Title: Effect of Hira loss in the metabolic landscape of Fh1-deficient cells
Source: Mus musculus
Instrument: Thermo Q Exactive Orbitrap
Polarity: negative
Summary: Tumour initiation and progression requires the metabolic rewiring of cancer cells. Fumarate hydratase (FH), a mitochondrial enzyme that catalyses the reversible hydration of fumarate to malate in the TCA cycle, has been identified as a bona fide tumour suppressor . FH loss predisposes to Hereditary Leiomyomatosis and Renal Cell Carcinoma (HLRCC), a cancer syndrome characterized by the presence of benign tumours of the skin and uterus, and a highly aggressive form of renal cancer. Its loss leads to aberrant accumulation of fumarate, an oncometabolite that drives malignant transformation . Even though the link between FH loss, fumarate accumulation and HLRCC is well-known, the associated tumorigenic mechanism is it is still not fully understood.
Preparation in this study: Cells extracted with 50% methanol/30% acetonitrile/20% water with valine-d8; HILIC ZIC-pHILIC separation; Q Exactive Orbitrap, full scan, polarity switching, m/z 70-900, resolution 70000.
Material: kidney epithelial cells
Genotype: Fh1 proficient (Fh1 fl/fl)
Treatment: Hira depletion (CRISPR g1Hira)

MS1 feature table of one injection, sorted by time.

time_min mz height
9.65 155.108 1.1e5
9.67 129.092 1.0e6
9.67 297.048 1.9e5
9.67 93.010 1.1e5
9.69 524.202 5.8e5
9.69 145.106 3.9e5
9.69 331.073 2.0e5
9.69 358.146 1.7e5
9.71 145.016 7.3e5
9.71 329.088 2.6e5
9.71 245.078 1.9e5
9.71 127.046 1.6e5
9.71 86.025 1.5e5
9.71 148.034 1.5e5
9.71 211.134 1.4e5
9.73 109.041 1.0e6
9.73 82.030 2.2e5
9.73 135.082 1.4e5
9.75 123.902 8.8e5
9.75 107.025 8.6e5
9.75 98.025 5.8e5
9.75 101.072 5.5e5
9.75 481.165 3.7e5
9.75 97.041 2.6e5
9.75 74.024 1.9e5
9.75 607.229 1.7e5
9.75 72.993 1.5e5
9.77 125.901 4.2e5
9.77 327.141 2.4e5
9.77 207.103 1.5e5
9.77 84.045 1.5e5
9.79 357.154 6.8e5
9.79 243.039 5.5e5
9.79 145.083 3.6e5
9.79 567.239 2.9e5
9.79 308.058 2.3e5
9.79 141.092 1.3e5
9.81 145.076 2.4e5
9.81 96.009 2.1e5
9.81 126.020 1.4e5
